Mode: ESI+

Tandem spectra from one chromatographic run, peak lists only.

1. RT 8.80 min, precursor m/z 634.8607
    '225.052','11'
    '226.952','100'
    '295.955','12'
    '361.034','12'
    '362.929','26'
    '363.937','13'
    '430.911','32'
    '437.927','13'
    '457.889','15'
    '498.900','15'

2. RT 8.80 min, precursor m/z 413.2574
    '198.143','37'
    '198.961','36'
    '208.898','41'
    '294.900','35'
    '345.094','35'
    '364.763','37'
    '371.881','37'
    '374.724','37'
    '386.017','44'
    '413.252','100'

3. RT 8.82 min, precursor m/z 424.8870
    '218.920','21'
    '218.930','19'
    '220.932','53'
    '220.949','18'
    '226.952','17'
    '245.121','100'
    '246.120','33'
    '288.924','61'
    '331.924','20'
    '357.157','16'

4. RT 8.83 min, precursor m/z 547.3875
    '211.022','11'
    '226.951','16'
    '305.138','100'
    '305.166','8'
    '306.139','10'
    '323.148','29'
    '323.153','31'
    '336.809','11'
    '478.931','6'
    '489.807','8'

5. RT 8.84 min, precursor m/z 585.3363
    '198.957','14'
    '200.954','12'
    '225.048','12'
    '226.951','100'
    '226.979','12'
    '304.891','11'
    '384.917','14'
    '404.918','12'
    '447.852','13'
    '492.872','13'

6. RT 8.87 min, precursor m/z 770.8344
    '200.951','11'
    '226.953','100'
    '288.918','11'
    '291.916','16'
    '301.206','9'
    '361.032','10'
    '362.918','9'
    '362.931','12'
    '430.934','11'
    '580.876','13'

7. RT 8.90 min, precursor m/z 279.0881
    '201.046','100'
    '201.172','9'
    '202.050','11'
    '203.067','10'
    '205.014','14'
    '209.112','9'
    '218.873','8'
    '219.056','38'
    '219.067','18'
    '219.082','13'

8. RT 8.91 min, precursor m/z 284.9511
    '199.043','74'
    '214.937','100'
    '216.925','57'
    '222.973','55'
    '224.964','60'
    '227.049','55'
    '241.140','57'
    '242.965','83'
    '245.113','89'
    '251.195','57'

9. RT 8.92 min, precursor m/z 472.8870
    '200.950','100'
    '200.953','94'
    '226.951','50'
    '242.926','12'
    '288.922','23'
    '292.867','17'
    '336.924','26'
    '345.378','16'
    '362.853','15'
    '362.869','16'

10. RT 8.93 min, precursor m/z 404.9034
    '195.119','50'
    '200.953','100'
    '200.971','23'
    '225.111','15'
    '226.929','16'
    '314.937','15'
    '337.166','15'
    '337.959','15'
    '345.239','15'
    '364.947','15'

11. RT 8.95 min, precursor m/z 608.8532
    '200.953','96'
    '226.953','100'
    '232.896','15'
    '288.927','22'
    '311.039','17'
    '336.928','52'
    '355.811','16'
    '398.817','15'
    '404.916','24'
    '526.973','17'

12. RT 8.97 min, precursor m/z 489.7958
    '200.955','26'
    '216.927','20'
    '216.944','17'
    '222.867','18'
    '226.952','100'
    '284.962','19'
    '288.918','47'
    '298.989','22'
    '322.963','14'
    '471.795','16'

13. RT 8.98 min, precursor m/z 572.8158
    '198.959','31'
    '226.951','100'
    '280.871','22'
    '288.921','23'
    '300.895','19'
    '381.800','20'
    '436.866','20'
    '471.790','22'
    '489.827','16'
    '570.389','28'

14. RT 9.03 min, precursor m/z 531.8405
    '194.940','30'
    '198.953','68'
    '226.951','100'
    '226.969','44'
    '329.211','66'
    '354.815','49'
    '361.029','47'
    '430.910','32'
    '471.806','46'
    '489.807','32'

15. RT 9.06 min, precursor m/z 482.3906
    '195.119','15'
    '200.957','11'
    '226.950','38'
    '236.980','11'
    '239.147','10'
    '278.895','10'
    '283.173','100'
    '284.170','12'
    '300.921','12'
    '387.990','11'

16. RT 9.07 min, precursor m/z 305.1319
    '201.070','16'
    '224.920','21'
    '236.880','22'
    '245.118','100'
    '245.162','24'
    '247.203','19'
    '263.127','17'
    '269.178','17'
    '285.042','23'
    '295.168','17'

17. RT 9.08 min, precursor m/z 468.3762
    '226.952','9'
    '245.123','18'
    '272.908','8'
    '278.909','8'
    '283.175','100'
    '288.923','17'
    '330.909','12'
    '330.941','7'
    '387.068','7'
    '409.823','10'

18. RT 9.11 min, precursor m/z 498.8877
    '225.053','18'
    '226.057','7'
    '226.952','100'
    '226.982','15'
    '254.886','5'
    '283.187','10'
    '284.177','5'
    '294.939','11'
    '361.024','8'
    '362.929','7'

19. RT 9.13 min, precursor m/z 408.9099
    '195.123','100'
    '204.957','16'
    '205.956','17'
    '206.898','19'
    '226.954','50'
    '272.945','30'
    '288.925','16'
    '306.966','22'
    '339.035','21'
    '339.049','20'

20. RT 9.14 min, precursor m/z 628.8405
    '198.954','21'
    '200.952','22'
    '220.933','49'
    '225.051','15'
    '226.953','100'
    '281.905','20'
    '284.951','16'
    '288.926','41'
    '354.884','15'
    '424.905','29'

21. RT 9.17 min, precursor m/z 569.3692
    '226.953','100'
    '242.927','15'
    '336.808','11'
    '336.944','13'
    '362.925','23'
    '371.228','34'
    '371.247','14'
    '430.904','13'
    '432.934','12'
    '436.852','12'

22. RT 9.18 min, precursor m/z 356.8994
    '203.069','13'
    '220.886','11'
    '220.937','100'
    '229.971','15'
    '288.922','71'
    '296.300','11'
    '305.034','19'
    '321.315','17'
    '329.909','12'
    '338.344','22'

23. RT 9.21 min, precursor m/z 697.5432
    '225.054','11'
    '226.952','67'
    '238.908','9'
    '251.182','31'
    '288.925','28'
    '294.936','10'
    '377.319','29'
    '428.890','11'
    '493.130','12'
    '697.551','100'

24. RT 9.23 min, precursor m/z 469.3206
    '197.019','17'
    '200.955','15'
    '216.924','18'
    '220.935','18'
    '226.953','14'
    '245.121','29'
    '272.903','16'
    '283.177','100'
    '292.929','27'
    '336.899','18'

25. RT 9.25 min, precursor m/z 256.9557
    '196.979','50'
    '197.153','56'
    '201.052','46'
    '203.191','52'
    '205.197','44'
    '215.040','52'
    '217.988','44'
    '226.132','63'
    '240.102','100'
    '255.212','50'

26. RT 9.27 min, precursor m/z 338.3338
    '204.958','39'
    '225.050','100'
    '245.126','32'
    '252.869','28'
    '254.889','43'
    '280.907','33'
    '296.917','29'
    '305.132','30'
    '311.038','33'
    '338.338','83'

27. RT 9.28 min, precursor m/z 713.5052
    '198.958','17'
    '200.967','15'
    '225.057','20'
    '226.951','100'
    '256.961','11'
    '346.886','11'
    '440.993','15'
    '442.873','13'
    '502.890','14'
    '528.954','14'

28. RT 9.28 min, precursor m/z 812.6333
    '197.081','47'
    '198.959','13'
    '226.950','100'
    '235.094','13'
    '237.112','18'
    '242.922','11'
    '263.129','12'
    '288.921','16'
    '331.194','11'
    '812.645','12'

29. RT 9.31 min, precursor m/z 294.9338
    '199.030','14'
    '206.104','17'
    '223.156','13'
    '225.051','28'
    '225.083','15'
    '226.958','100'
    '252.087','17'
    '255.885','12'
    '259.083','13'
    '266.993','15'

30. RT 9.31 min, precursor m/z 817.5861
    '209.114','7'
    '226.950','100'
    '226.984','6'
    '258.078','6'
    '272.941','9'
    '284.954','8'
    '288.928','7'
    '430.909','7'
    '497.047','9'
    '511.814','6'

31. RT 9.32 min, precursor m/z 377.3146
    '195.117','24'
    '250.088','20'
    '252.190','23'
    '252.892','23'
    '255.214','23'
    '262.883','24'
    '296.939','26'
    '337.970','32'
    '338.980','21'
    '377.319','100'

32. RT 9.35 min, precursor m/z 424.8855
    '203.067','8'
    '220.935','26'
    '221.091','6'
    '225.054','7'
    '239.146','36'
    '245.119','100'
    '246.119','9'
    '246.132','10'
    '288.922','45'
    '300.899','7'

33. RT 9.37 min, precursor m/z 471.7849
    '200.953','100'
    '225.053','14'
    '226.952','20'
    '228.957','9'
    '254.890','15'
    '267.099','11'
    '294.919','22'
    '355.874','13'
    '469.249','9'
    '469.332','25'

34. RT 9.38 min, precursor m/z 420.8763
    '216.924','100'
    '218.908','37'
    '220.932','39'
    '226.952','61'
    '280.978','30'
    '288.922','35'
    '306.851','29'
    '306.905','30'
    '322.958','54'
    '327.006','38'

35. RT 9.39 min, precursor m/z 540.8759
    '200.951','85'
    '225.052','22'
    '226.951','100'
    '226.975','15'
    '316.903','13'
    '327.204','26'
    '327.261','15'
    '336.928','89'
    '336.951','21'
    '404.909','19'

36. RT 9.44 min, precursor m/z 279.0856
    '197.001','8'
    '201.047','100'
    '203.002','12'
    '206.999','7'
    '210.983','8'
    '219.057','77'
    '238.055','7'
    '249.060','6'
    '250.185','7'
    '277.239','6'

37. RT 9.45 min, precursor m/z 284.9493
    '222.121','75'
    '226.058','73'
    '229.166','65'
    '233.116','75'
    '240.966','75'
    '241.087','68'
    '245.118','100'
    '249.190','73'
    '268.867','70'
    '269.171','70'

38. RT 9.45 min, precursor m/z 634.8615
    '225.051','29'
    '226.953','100'
    '267.931','17'
    '294.918','28'
    '294.944','18'
    '361.023','27'
    '361.038','19'
    '362.927','83'
    '430.914','87'
    '430.937','25'

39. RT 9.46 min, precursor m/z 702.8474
    '225.052','16'
    '226.951','100'
    '289.926','11'
    '294.933','12'
    '361.035','13'
    '362.926','20'
    '430.898','21'
    '430.916','58'
    '540.924','11'
    '566.891','15'

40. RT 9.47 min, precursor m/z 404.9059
    '195.126','100'
    '200.944','34'
    '200.955','48'
    '225.053','19'
    '239.948','19'
    '279.907','19'
    '281.140','19'
    '338.919','21'
    '360.362','20'
    '379.018','22'

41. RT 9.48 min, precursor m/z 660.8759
    '226.952','100'
    '242.926','21'
    '250.976','15'
    '281.914','15'
    '305.966','15'
    '344.960','14'
    '418.941','17'
    '458.855','24'
    '516.859','23'
    '658.511','18'

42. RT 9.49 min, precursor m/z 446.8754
    '194.933','24'
    '208.946','35'
    '225.052','38'
    '226.976','30'
    '239.156','39'
    '242.911','29'
    '242.928','100'
    '308.897','47'
    '375.219','24'
    '385.188','24'

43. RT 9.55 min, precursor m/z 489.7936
    '198.955','32'
    '216.924','34'
    '225.056','55'
    '226.952','100'
    '284.909','24'
    '288.918','21'
    '288.950','29'
    '395.007','25'
    '422.881','22'
    '453.773','31'

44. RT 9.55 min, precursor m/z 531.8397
    '194.939','24'
    '226.952','100'
    '258.955','23'
    '311.034','20'
    '318.793','24'
    '329.218','62'
    '402.913','24'
    '487.803','19'
    '489.790','26'
    '489.807','22'

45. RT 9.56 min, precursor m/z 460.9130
    '198.959','74'
    '226.953','100'
    '233.230','22'
    '255.234','22'
    '256.975','33'
    '267.098','22'
    '282.876','26'
    '335.193','27'
    '363.313','33'
    '442.799','24'

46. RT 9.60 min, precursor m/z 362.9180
    '225.050','24'
    '226.947','100'
    '236.877','16'
    '253.220','13'
    '256.110','13'
    '281.887','13'
    '284.701','14'
    '307.273','16'
    '319.132','12'
    '320.923','12'

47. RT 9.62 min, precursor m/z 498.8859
    '225.052','22'
    '226.952','100'
    '226.979','10'
    '227.000','7'
    '227.956','6'
    '294.911','5'
    '294.938','7'
    '311.041','4'
    '360.924','6'
    '362.942','9'

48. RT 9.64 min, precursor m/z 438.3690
    '226.953','31'
    '232.907','32'
    '239.151','100'
    '258.961','20'
    '282.984','17'
    '300.896','43'
    '301.215','19'
    '303.037','16'
    '380.029','16'
    '421.380','16'

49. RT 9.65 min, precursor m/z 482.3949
    '195.121','11'
    '226.952','38'
    '250.914','14'
    '278.893','11'
    '283.176','100'
    '288.919','19'
    '294.882','12'
    '300.895','12'
    '345.087','20'
    '431.918','12'

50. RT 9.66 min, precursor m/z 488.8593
    '216.926','100'
    '226.949','74'
    '258.935','42'
    '270.980','54'
    '282.136','42'
    '284.958','55'
    '353.905','51'
    '422.873','58'
    '428.798','42'
    '439.055','41'

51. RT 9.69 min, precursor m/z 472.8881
    '200.953','100'
    '200.968','22'
    '220.938','32'
    '226.884','22'
    '226.948','43'
    '294.918','89'
    '295.920','32'
    '300.896','19'
    '301.840','19'
    '381.799','18'

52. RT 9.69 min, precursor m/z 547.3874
    '212.026','6'
    '226.952','17'
    '288.927','7'
    '305.140','100'
    '305.161','7'
    '306.143','10'
    '323.146','16'
    '323.173','6'
    '324.153','7'
    '489.801','12'

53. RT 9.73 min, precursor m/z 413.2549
    '216.933','84'
    '226.950','100'
    '260.929','53'
    '269.171','56'
    '325.997','73'
    '336.888','53'
    '345.080','71'
    '387.980','65'
    '411.186','73'
    '411.274','74'

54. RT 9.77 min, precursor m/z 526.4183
    '198.955','21'
    '221.159','14'
    '226.952','52'
    '247.034','17'
    '256.965','17'
    '270.947','15'
    '327.203','100'
    '390.957','16'
    '414.930','14'
    '496.839','17'

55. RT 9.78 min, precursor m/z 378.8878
    '195.124','100'
    '208.880','58'
    '208.890','51'
    '226.896','98'
    '226.956','39'
    '236.878','88'
    '250.088','32'
    '296.933','52'
    '322.952','36'
    '337.972','66'

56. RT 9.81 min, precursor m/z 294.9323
    '199.026','23'
    '203.117','22'
    '225.054','82'
    '226.081','18'
    '226.952','100'
    '233.111','17'
    '235.920','19'
    '243.145','17'
    '252.955','20'
    '293.294','17'

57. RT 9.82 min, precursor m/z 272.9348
    '206.874','25'
    '207.061','18'
    '225.044','20'
    '225.056','100'
    '226.053','20'
    '227.113','22'
    '246.081','25'
    '254.115','20'
    '255.210','20'
    '256.267','35'

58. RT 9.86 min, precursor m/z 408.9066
    '195.124','100'
    '204.969','18'
    '227.192','15'
    '231.050','16'
    '239.145','17'
    '272.949','82'
    '273.938','15'
    '312.038','21'
    '313.042','15'
    '377.306','20'

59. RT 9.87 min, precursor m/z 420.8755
    '203.093','23'
    '216.080','24'
    '216.920','99'
    '218.917','31'
    '224.924','37'
    '226.953','100'
    '239.147','34'
    '282.909','25'
    '297.149','25'
    '322.968','32'

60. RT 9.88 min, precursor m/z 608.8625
    '200.952','72'
    '216.925','20'
    '225.051','33'
    '226.952','100'
    '242.930','17'
    '272.947','29'
    '288.922','34'
    '336.925','30'
    '336.936','27'
    '404.917','31'
